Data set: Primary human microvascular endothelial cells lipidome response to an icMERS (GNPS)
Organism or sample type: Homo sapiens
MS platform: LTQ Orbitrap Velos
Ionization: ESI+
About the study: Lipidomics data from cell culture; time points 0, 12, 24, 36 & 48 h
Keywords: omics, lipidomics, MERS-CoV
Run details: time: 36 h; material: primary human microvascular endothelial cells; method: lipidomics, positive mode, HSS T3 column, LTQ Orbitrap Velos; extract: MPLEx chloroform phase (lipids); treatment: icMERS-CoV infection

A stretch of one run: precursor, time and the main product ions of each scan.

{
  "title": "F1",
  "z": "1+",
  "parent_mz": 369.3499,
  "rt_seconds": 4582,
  "peak_mz": [352.252,351.096,313.374,287.302,285.326,273.270,271.328,261.262,259.271,257.281,245.266,243.261,233.241,229.266,215.185,205.211,203.223,201.227,193.135,189.216,175.131,161.123,149.148,147.113,123.140,121.114,109.099,107.139],
  "RelativeIntensity": [245,76,264,585,183,394,104,82,601,526,112,999,560,272,262,193,597,135,77,411,305,511,329,478,68,92,147,71]
}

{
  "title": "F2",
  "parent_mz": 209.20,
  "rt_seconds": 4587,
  "peak_mz": [191.086,190.099,168.048,167.081,149.055],
  "RelativeIntensity": [937,40,32,656,999]
}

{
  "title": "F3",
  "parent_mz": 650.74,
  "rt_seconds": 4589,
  "peak_mz": [650.734,594.752,576.784],
  "RelativeIntensity": [999,335,18]
}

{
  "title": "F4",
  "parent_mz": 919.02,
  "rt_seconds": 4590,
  "peak_mz": [902.176,901.227,900.419,884.160,874.592,873.040,860.133,859.158,845.191,841.954,829.224,718.941,703.277,680.961,647.792,645.772,639.055,620.098,619.459,617.745,606.813,605.747,604.685,591.651,577.523,576.732,562.804,539.071],
  "RelativeIntensity": [999,460,133,50,46,87,62,176,52,42,80,66,43,159,64,42,46,54,213,68,72,70,51,77,53,76,48,40]
}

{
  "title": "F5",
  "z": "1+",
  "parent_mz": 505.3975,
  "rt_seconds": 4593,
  "peak_mz": [497.564,489.267,488.365,487.569,478.362,474.284,469.558,463.519,459.321,447.198,434.272,417.388,415.393,411.327,395.450,393.247,391.145,389.689,377.364,364.704,360.353,359.370,357.076,318.191,283.022,251.808,179.844,123.029],
  "RelativeIntensity": [84,97,270,999,76,52,54,78,118,222,52,53,51,59,57,52,79,39,64,87,87,136,77,53,45,93,41,67]
}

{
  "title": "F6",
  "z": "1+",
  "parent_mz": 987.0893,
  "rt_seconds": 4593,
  "peak_mz": [987.079,970.734,768.141,724.627,676.693,349.741,269.166,90.103],
  "RelativeIntensity": [999,72,65,65,68,65,57,67]
}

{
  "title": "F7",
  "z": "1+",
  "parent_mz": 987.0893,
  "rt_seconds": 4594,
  "peak_mz": [970.177,969.370,968.467,967.500,952.214,951.109,887.964,687.758,659.798,631.745,603.593],
  "RelativeIntensity": [999,343,100,57,69,33,32,78,48,113,53]
}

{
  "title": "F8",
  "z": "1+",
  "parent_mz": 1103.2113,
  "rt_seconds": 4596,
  "peak_mz": [1086.225,1085.317,1068.466,1067.388],
  "RelativeIntensity": [66,999,61,99]
}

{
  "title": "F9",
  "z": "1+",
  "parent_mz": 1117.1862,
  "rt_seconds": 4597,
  "peak_mz": [1100.192,1099.195,1082.249,1081.405,1075.353,1074.366,1066.406,1064.240,1061.238,1057.268,1054.298,1052.148,1050.173,1048.237,1046.101,1034.222,1031.264,1029.308,1026.222,1010.194,1001.262,991.935,977.157,865.449,857.985,749.723,612.687,576.768],
  "RelativeIntensity": [230,999,471,112,153,99,227,366,224,111,512,918,135,201,239,324,198,399,144,221,142,186,107,132,139,104,109,101]
}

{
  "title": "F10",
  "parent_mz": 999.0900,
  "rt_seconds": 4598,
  "peak_mz": [982.149,981.118,971.035,967.201,964.157,963.156,957.074,955.421,943.183,942.417,941.161,939.265,927.464,925.060,915.100,901.054,873.019,858.987,831.011,786.784,745.998,732.867,673.841,670.743,658.732,620.789,494.471,284.125],
  "RelativeIntensity": [727,999,30,95,589,143,237,34,125,42,256,53,53,84,62,215,35,45,34,31,33,71,33,32,51,122,31,37]
}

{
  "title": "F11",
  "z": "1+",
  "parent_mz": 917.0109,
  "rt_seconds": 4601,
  "peak_mz": [900.137,899.244,898.514,881.846,871.132,856.976,356.360],
  "RelativeIntensity": [999,375,98,53,39,36,33]
}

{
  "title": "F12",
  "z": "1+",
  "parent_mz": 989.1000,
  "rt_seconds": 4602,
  "peak_mz": [972.166,971.256,970.150,784.111,715.705,689.943,633.841,582.795],
  "RelativeIntensity": [999,295,39,40,42,109,73,33]
}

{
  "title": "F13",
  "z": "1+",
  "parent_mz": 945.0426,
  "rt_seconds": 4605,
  "peak_mz": [928.138,927.335,926.274],
  "RelativeIntensity": [999,285,66]
}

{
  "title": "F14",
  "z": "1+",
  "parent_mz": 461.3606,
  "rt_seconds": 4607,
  "peak_mz": [443.354,321.182,307.167,303.103,289.052,287.144,167.211,155.188,149.026,141.114,99.110,85.111],
  "RelativeIntensity": [122,319,328,901,999,34,32,567,136,859,438,379]
}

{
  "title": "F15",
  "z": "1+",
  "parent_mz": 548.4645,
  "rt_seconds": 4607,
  "peak_mz": [490.332,421.672,383.834,287.858,102.128,92.017],
  "RelativeIntensity": [999,185,182,172,150,154]
}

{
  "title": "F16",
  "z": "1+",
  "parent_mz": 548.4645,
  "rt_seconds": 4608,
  "peak_mz": [531.558,530.768,530.055,520.877,504.380,492.699,491.358,490.421,479.573,472.306,457.791,418.169,393.927,378.266,377.029,367.440,363.192,341.323,340.310,337.354,320.190,298.343,293.960,267.252,225.990,219.211,191.945,173.150],
  "RelativeIntensity": [695,999,159,74,47,50,70,992,43,98,137,53,49,70,48,42,91,83,74,44,104,76,54,127,41,50,73,62]
}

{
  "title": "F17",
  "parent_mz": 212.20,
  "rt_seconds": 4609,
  "peak_mz": [195.859,195.216,178.983,176.121,170.049,169.221,166.201,164.102,155.152,151.081,141.105,137.128,136.118,128.153,127.114,124.116],
  "RelativeIntensity": [54,534,148,41,130,163,740,34,112,69,999,30,59,50,128,103]
}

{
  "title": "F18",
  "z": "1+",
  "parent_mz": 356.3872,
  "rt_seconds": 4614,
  "peak_mz": [339.388,338.400],
  "RelativeIntensity": [202,999]
}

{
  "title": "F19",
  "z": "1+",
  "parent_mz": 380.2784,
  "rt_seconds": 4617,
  "peak_mz": [364.255,363.249,346.355,345.234,324.651,321.334,308.335,303.148,302.337,300.178,298.311,296.287,293.034,287.198,282.319,231.155,222.217,218.807,218.148,215.129,207.930,195.195,193.114,187.146,161.173,154.125,110.145],
  "RelativeIntensity": [535,999,433,119,156,375,62,83,316,66,109,127,456,108,144,141,83,70,140,95,244,137,436,179,114,152,185]
}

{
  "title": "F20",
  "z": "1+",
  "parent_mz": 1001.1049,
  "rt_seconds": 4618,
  "peak_mz": [996.472,985.091,984.151,983.269,982.452,981.418,971.110,969.216,967.393,966.385,965.083,941.114,903.147,881.343,875.031,861.126,860.198,818.046,771.754,732.864,731.062,634.794,576.989,510.740,509.189,506.536,300.345,295.258],
  "RelativeIntensity": [37,45,999,421,40,60,55,55,45,148,47,55,124,33,37,39,37,39,37,72,42,40,41,35,35,44,85,38]
}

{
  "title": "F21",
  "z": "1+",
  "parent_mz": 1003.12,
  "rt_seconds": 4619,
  "peak_mz": [986.073,985.192,984.130,975.480,974.061,971.209,967.112,957.798,940.061,934.233,885.124,872.893,849.065,838.620,790.884,782.211,728.987,655.742,653.552,593.463,589.554,554.677,512.469,476.546,398.385,356.393,328.368,253.289],
  "RelativeIntensity": [617,999,105,85,94,111,135,70,63,82,65,87,67,71,83,78,69,68,66,106,66,63,137,68,96,134,84,93]
}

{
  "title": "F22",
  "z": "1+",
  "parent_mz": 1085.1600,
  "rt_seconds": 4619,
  "peak_mz": [1067.149,1011.126,983.409,828.837,765.307,694.124,679.080,658.385,599.935,563.189,558.292,326.755,248.237,201.834,122.071],
  "RelativeIntensity": [829,999,555,614,513,536,598,625,460,545,544,546,533,476,487]
}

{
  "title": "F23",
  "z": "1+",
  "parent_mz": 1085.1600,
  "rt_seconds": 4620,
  "peak_mz": [1068.299,1067.218,1050.228,1049.275,1032.284,1011.242],
  "RelativeIntensity": [362,146,999,68,195,65]
}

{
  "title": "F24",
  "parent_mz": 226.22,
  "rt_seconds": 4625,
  "peak_mz": [208.217,192.249,186.000,184.969,180.982,180.197,167.198,166.083,154.162,152.175,140.090,127.170],
  "RelativeIntensity": [999,33,41,187,59,900,197,363,67,277,92,33]
}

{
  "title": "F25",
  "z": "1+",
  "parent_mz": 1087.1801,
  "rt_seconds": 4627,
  "peak_mz": [1070.801,1070.170,1069.145,1052.203,1034.311],
  "RelativeIntensity": [41,999,156,788,176]
}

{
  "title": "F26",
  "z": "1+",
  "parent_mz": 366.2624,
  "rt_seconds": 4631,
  "peak_mz": [349.285,348.275,340.069,330.377,322.345,320.200,311.307,309.138,306.183,293.185,278.335,267.309,182.027,166.090],
  "RelativeIntensity": [77,264,646,91,179,39,32,999,32,51,41,46,66,36]
}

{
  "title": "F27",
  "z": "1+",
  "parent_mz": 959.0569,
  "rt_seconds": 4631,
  "peak_mz": [959.059,942.052,941.049,650.716,647.724,646.721,632.708,352.394],
  "RelativeIntensity": [999,36,46,11,35,103,6,5]
}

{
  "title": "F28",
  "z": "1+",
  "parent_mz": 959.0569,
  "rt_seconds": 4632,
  "peak_mz": [942.147,941.173,647.823,646.796],
  "RelativeIntensity": [999,680,192,413]
}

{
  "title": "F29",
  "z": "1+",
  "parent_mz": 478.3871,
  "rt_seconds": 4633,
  "peak_mz": [469.502,461.408,460.351,443.391,436.656,435.411,421.365,420.312,419.492,418.426,404.269,394.369,380.415,376.366,367.349,365.351,309.804,296.221,277.234,272.812,266.335,265.257,243.134,223.168,195.194,173.039,167.868,151.188],
  "RelativeIntensity": [78,337,999,81,63,74,67,153,80,166,68,132,84,84,94,87,84,99,75,65,75,62,92,117,73,58,145,62]
}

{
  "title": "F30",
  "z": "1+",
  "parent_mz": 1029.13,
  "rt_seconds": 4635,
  "peak_mz": [1012.204,1011.430,1010.640,1001.216,999.192,997.415,994.334,976.144,225.141],
  "RelativeIntensity": [999,436,180,39,59,32,65,39,46]
}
